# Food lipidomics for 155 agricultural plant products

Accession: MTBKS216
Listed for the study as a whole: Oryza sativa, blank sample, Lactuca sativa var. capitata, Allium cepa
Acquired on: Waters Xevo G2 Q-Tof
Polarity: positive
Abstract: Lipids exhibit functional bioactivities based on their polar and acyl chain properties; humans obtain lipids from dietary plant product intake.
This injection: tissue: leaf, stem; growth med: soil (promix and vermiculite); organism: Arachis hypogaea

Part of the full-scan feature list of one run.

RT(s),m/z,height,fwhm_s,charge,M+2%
802,171.148,8.6e2,4,-,-
802,196.999,3.5e2,2,-,-
805,188.959,1.0e3,8,-,-
805,149.930,1.0e3,5,-,-
807,147.935,6.3e2,3,-,-
808,149.933,9.4e2,4,-,-
808,197.000,3.8e2,2,-,-
809,149.925,3.4e2,2,-,-
810,251.191,3.8e2,2,-,-
810,147.933,1.4e3,1,-,-
811,111.093,3.3e2,6,-,-
811,149.931,1.3e3,2,-,-
811,146.981,1.1e3,19,-,-
812,113.074,3.5e2,1,-,-
812,188.956,6.7e2,3,-,-
812,103.956,6.9e2,1,-,-
814,170.131,5.6e2,2,-,-
815,188.960,5.0e2,3,-,-
817,188.951,3.6e2,3,-,-
817,197.000,3.6e2,5,-,-
819,190.960,4.9e2,2,-,-
819,170.127,4.6e2,3,-,-
820,190.955,5.0e2,4,-,-
820,155.972,3.6e2,3,-,-
821,170.132,6.8e2,4,-,-
821,149.931,9.9e2,6,-,-
821,171.148,4.6e2,2,-,-
824,171.156,9.3e2,2,-,-
824,147.934,6.9e2,3,-,-
824,170.124,4.0e2,2,-,-
825,171.149,7.0e2,3,-,-
825,196.998,3.9e2,2,-,-
826,188.959,9.0e2,9,-,-
826,170.129,4.6e2,9,-,-
828,188.960,6.2e2,2,-,-
828,149.934,6.5e2,3,-,-
830,149.929,9.4e2,4,-,-
830,207.158,3.5e2,4,-,-
832,190.958,7.1e2,10,-,-
832,188.958,7.6e2,8,-,-
833,217.106,3.3e2,4,-,-
833,149.931,9.0e2,7,-,-
833,155.974,4.3e2,6,-,-
833,103.958,3.8e2,2,-,-
834,147.933,8.4e2,4,-,-
834,165.064,4.0e2,1,-,-
834,190.958,6.5e2,5,-,-
835,169.135,3.4e2,2,-,-
838,170.129,1.0e3,1,-,-
838,197.003,4.7e2,1,-,-
839,146.981,9.4e2,3,-,-
840,188.955,6.1e2,2,-,-
840,190.960,5.5e2,3,-,-
840,118.084,5.3e2,2,-,-
840,111.092,5.0e2,2,-,-
841,171.149,8.4e2,5,-,-
843,144.981,1.1e3,3,-,-
845,149.931,8.9e2,21,-,-
845,146.977,7.0e2,3,-,-
846,171.150,6.0e2,2,-,-
846,146.984,5.8e2,3,-,-
846,190.958,7.3e2,5,-,-
848,147.932,1.2e3,3,-,-
848,144.983,1.3e3,12,-,-
848,170.126,4.1e2,2,-,-
849,188.951,5.5e2,2,-,-
849,146.981,5.1e2,4,-,-
849,139.042,4.6e2,1,-,-
850,391.281,3.3e2,3,-,-
851,103.953,5.1e2,1,-,-
851,149.021,3.9e2,3,-,-
852,155.978,3.5e2,4,-,-
853,190.959,8.0e2,4,-,-
853,146.978,6.2e2,3,-,-
854,183.151,4.6e2,1,-,-
856,146.980,3.9e2,3,-,-
856,170.130,3.9e2,2,-,-
860,170.128,6.1e2,2,-,-
861,129.103,4.5e2,1,-,-
864,146.980,7.3e2,2,-,-
864,170.131,7.5e2,3,-,-
864,171.150,7.4e2,9,-,-
865,190.959,6.9e2,6,-,-
865,169.135,3.8e2,2,-,-
866,129.099,4.9e2,2,-,-
866,117.091,3.3e2,2,-,-
867,190.955,7.1e2,2,-,-
867,170.127,7.2e2,3,-,-
868,171.147,1.2e3,3,-,-
